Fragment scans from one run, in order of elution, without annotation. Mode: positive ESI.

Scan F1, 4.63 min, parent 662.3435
126.022  9
208.064  7
241.195  3
319.243  4
337.253  18
338.256  5
355.264  4
462.267  100
463.271  30
464.270  9
480.278  22
481.281  6

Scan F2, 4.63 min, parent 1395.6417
103.039  7
109.029  4
127.039  14
141.019  4
145.049  3
163.061  11
169.050  20
187.062  9
211.059  7
229.070  44
230.074  6
289.093  100
290.095  11
421.350  7
439.356  12
440.363  6
457.366  13
458.369  5
615.392  3
682.327  5
698.287  7
704.298  5

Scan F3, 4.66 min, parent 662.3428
126.022  10
208.064  6
213.164  3
241.194  4
319.243  4
337.252  17
338.256  5
355.265  4
462.268  100
463.270  30
464.270  8
480.279  20
481.284  7

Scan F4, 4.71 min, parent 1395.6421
97.028  4
109.029  33
127.040  11
139.039  3
141.018  7
145.050  6
159.029  5
163.061  13
169.049  100
170.052  9
177.040  3
187.060  4
203.180  4
211.061  3
229.071  43
230.074  4
241.071  4
271.080  3
283.080  4
289.092  55
290.096  6
331.103  3
339.091  3
381.314  3
403.124  4
421.134  11
421.346  30
422.350  10
423.357  3
439.357  49
440.360  14
457.368  32
458.371  11
597.378  5
615.389  9
633.399  4

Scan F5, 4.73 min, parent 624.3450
477.990  4
540.006  11
558.017  3
622.028  100

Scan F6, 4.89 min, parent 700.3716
126.022  6
157.100  5
250.110  6
269.190  5
297.219  4
367.300  7
377.285  18
378.288  4
395.295  40
396.297  12
502.299  30
503.300  12
504.298  4
520.309  100
521.311  33
522.311  11
538.321  8
539.320  4
617.368  7

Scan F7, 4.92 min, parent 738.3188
299.146  4
497.089  3
542.297  5
558.246  5
560.294  10
561.308  4
576.206  3
576.265  20
577.270  6
736.299  8
738.321  100

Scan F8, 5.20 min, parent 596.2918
299.141  4
397.311  2
431.316  3
534.219  3
576.268  6
578.284  9
579.283  4
594.277  65
596.292  100

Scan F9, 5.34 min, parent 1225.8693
355.264  59
356.269  16
357.270  5
373.225  4
373.274  100
374.276  22
375.278  5
391.287  7
799.580  6
817.579  11
818.589  5
819.599  4

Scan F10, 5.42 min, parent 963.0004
441.370  29
507.135  100
808.215  24

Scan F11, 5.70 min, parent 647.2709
190.087  4
205.098  8
207.111  3
255.112  8
271.112  3
286.131  8
299.139  100
300.141  23
301.117  9
301.144  4
327.135  9
329.150  7
331.131  4
347.158  3
397.174  3
441.167  14
442.168  4
443.182  17
444.187  5
515.234  5
647.271  47

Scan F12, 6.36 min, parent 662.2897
115.040  4
190.088  5
205.097  8
229.097  4
255.113  12
271.110  3
283.113  5
299.103  4
299.144  3
300.145  4
303.137  3
313.156  100
314.160  17
315.138  6
317.112  4
329.149  5
331.128  5
340.144  3
341.149  9
395.164  5
423.160  4
427.189  4
455.183  12
456.184  4
457.198  19
458.196  3
529.243  4
623.356  3
643.277  3
662.295  11

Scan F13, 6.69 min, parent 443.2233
109.103  4
120.079  4
166.085  6
388.169  3
402.198  55
403.199  12
404.197  4
405.197  4
420.209  100
421.211  25
422.204  9
438.225  9

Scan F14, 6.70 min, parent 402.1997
85.029  36
86.033  9
99.045  14
283.264  17
311.297  39
341.269  8
400.339  27
402.198  100

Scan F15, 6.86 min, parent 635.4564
243.091  6
261.103  6
319.195  8
337.205  77
338.208  16
355.216  100
356.219  22
357.218  4
373.227  10
635.458  9

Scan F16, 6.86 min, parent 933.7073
337.206  41
338.209  7
339.192  3
343.223  12
355.216  82
356.219  18
373.226  8
635.456  100
636.459  39
637.464  8

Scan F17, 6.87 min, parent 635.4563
225.081  5
243.090  5
261.100  8
319.196  9
337.205  73
338.209  14
355.216  100
356.221  21
357.220  3
373.228  10
635.453  5

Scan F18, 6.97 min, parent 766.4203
199.145  13
337.252  62
338.254  16
462.265  100
463.267  26

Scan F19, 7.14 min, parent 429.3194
85.028  9
115.036  20
136.925  5
311.295  9
324.326  10
357.231  5
429.320  100

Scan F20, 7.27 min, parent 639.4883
141.014  5
283.264  11
311.292  13
321.210  8
322.209  7
339.222  86
340.221  12
341.212  5
357.231  100
358.235  15
375.245  36
376.248  15
639.492  29

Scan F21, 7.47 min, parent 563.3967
97.065  9
109.065  6
123.118  4
125.061  6
147.080  4
147.114  4
161.095  5
161.135  4
175.117  4
175.146  5
177.126  31
178.131  6
199.154  5
203.147  5
207.212  8
213.163  7
229.156  10
257.201  4
259.240  6
270.192  4
365.318  10
383.331  56
384.336  30
385.335  5
401.340  100
402.344  27
561.401  5

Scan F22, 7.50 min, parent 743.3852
743.385  100

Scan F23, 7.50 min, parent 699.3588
148.046  4
699.358  100

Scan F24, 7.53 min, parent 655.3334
623.361  3
655.334  100

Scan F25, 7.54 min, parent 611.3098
147.045  2
149.046  2
311.298  2
611.310  100

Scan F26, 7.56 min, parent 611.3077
147.045  2
283.267  3
611.308  100

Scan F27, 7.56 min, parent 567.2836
567.282  100

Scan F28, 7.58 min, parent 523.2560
81.071  2
283.262  2
385.178  3
483.341  2
523.256  100

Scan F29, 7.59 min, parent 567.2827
164.931  3
567.280  100

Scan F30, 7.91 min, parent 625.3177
393.972  4
455.992  3
475.996  5
477.989  7
540.005  13
558.017  4
622.029  100
623.032  29

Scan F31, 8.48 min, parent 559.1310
73.047  1
167.054  1
184.890  1
207.034  1
208.035  1
223.065  5
224.062  3
225.060  5
226.046  1
227.041  2
266.997  1
267.997  1
268.998  2
281.051  2
282.050  2
283.048  2
285.014  1
287.010  2
288.012  1
299.060  2
300.069  2
301.060  2
355.071  3
356.072  3
357.071  6
358.068  4
359.069  1
373.097  1
559.131  100

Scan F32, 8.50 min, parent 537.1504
73.049  14
91.055  5
148.002  5
149.045  4
167.057  5
184.890  5
207.033  16
223.065  84
224.064  9
225.043  42
226.043  10
227.028  5
228.045  6
256.268  6
266.999  38
281.054  23
282.051  9
282.281  14
285.010  44
286.010  17
287.005  11
299.062  38
299.303  5
300.070  6
301.068  7
355.070  100
356.071  42
357.067  16
359.025  6
371.101  12
372.109  6
497.279  6
535.269  5

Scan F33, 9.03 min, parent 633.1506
73.046  2
149.046  1
207.033  1
223.064  4
224.064  4
225.049  3
226.044  1
226.064  1
227.042  1
266.999  2
267.996  1
268.991  1
281.054  2
283.051  2
283.262  1
285.009  4
286.012  3
287.006  4
299.061  3
300.061  3
301.063  3
302.059  1
341.020  1
343.021  1
355.071  6
356.070  6
357.069  15
358.069  5
359.029  2
360.030  1
361.033  3
372.100  2
373.101  3
374.105  1
431.088  1
633.150  100

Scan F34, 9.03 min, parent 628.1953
73.047  11
149.046  7
167.057  5
207.031  7
223.064  48
224.064  10
225.045  16
226.045  6
266.999  16
268.001  4
281.051  19
285.010  34
286.010  9
287.009  5
297.082  6
299.063  39
300.063  8
301.060  4
341.019  11
342.019  3
343.016  4
355.070  100
356.071  32
357.067  24
358.072  4
359.027  25
360.030  7
361.026  4
371.100  20
372.100  8
373.095  6
429.089  6
430.087  4

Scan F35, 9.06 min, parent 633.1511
149.045  2
209.034  1
223.064  7
224.065  4
225.045  5
226.057  2
227.040  1
267.002  1
268.999  1
281.048  2
282.054  1
283.047  2
283.261  2
285.010  3
286.010  4
287.010  4
299.065  3
300.066  4
301.061  4
302.058  1
341.025  1
343.018  3
355.072  7
356.072  8
357.069  10
358.067  3
359.031  1
359.069  1
360.025  1
361.024  2
362.028  1
371.100  1
373.099  2
375.091  1
431.088  1
633.149  100

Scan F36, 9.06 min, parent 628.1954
73.047  7
149.045  9
167.055  8
207.032  7
223.064  53
224.066  10
225.044  24
226.042  6
227.037  4
266.999  17
267.997  4
268.992  3
281.051  24
285.010  45
286.008  9
287.009  6
297.083  12
299.062  34
300.062  9
301.060  7
339.040  3
341.017  14
342.017  4
355.070  100
356.072  48
357.068  19
359.029  24
360.031  5
361.025  4
371.102  26
372.102  9
373.102  5
429.088  9
430.086  4

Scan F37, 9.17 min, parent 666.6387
171.014  5
283.264  10
284.267  5
309.280  8
310.281  8
311.297  100
312.301  26
666.641  17

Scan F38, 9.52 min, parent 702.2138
73.047  5
147.065  5
149.045  9
167.057  9
207.033  6
223.064  39
224.064  11
225.045  16
267.000  11
267.999  4
281.051  23
282.052  4
285.009  29
286.009  4
287.007  5
297.082  10
299.062  38
300.062  10
301.060  6
341.018  15
342.020  6
343.019  5
355.071  100
356.071  38
357.068  26
358.066  5
359.031  38
360.027  11
361.026  9
371.101  26
372.100  7
373.086  7
429.089  17
430.090  10
431.086  4
445.120  6

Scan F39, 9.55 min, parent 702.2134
73.048  3
149.044  11
167.056  4
207.034  5
223.064  39
224.061  5
225.044  16
239.094  3
267.000  11
281.052  21
282.053  5
283.052  3
285.011  29
286.010  8
297.084  10
299.062  42
300.064  8
301.060  8
303.022  3
341.018  17
342.021  6
355.070  100
356.071  31
357.068  16
358.075  4
359.028  35
360.029  14
361.028  8
371.102  20
372.101  8
373.099  8
429.089  24
430.088  7
431.089  4
445.120  5

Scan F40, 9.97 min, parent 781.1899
147.067  1
149.043  2
167.058  1
207.036  1
223.062  3
224.063  2
225.047  4
281.051  2
282.050  2
283.046  2
285.012  3
286.009  2
299.064  6
300.062  4
301.059  3
341.019  2
342.018  2
343.018  3
355.070  15
356.072  12
357.068  12
358.068  4
359.030  5
360.029  3
361.023  3
371.098  3
372.103  4
373.096  3
374.105  2
429.084  3
430.091  2
431.095  4
446.122  2
447.121  1
587.553  1
781.186  100

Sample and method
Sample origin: Acinonyx jubatus
Mass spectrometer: maXis
Preparation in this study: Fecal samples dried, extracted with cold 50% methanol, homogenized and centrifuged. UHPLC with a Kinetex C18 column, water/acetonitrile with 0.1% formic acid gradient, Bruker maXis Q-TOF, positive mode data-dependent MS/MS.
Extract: 50% methanol
Method: C18 UHPLC, maXis Q-TOF, positive mode
Material: feces
Treatment: beef-only diet
Title: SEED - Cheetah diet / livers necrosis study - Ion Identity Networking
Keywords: cheetah, liver, diet, food, fecal
MassIVE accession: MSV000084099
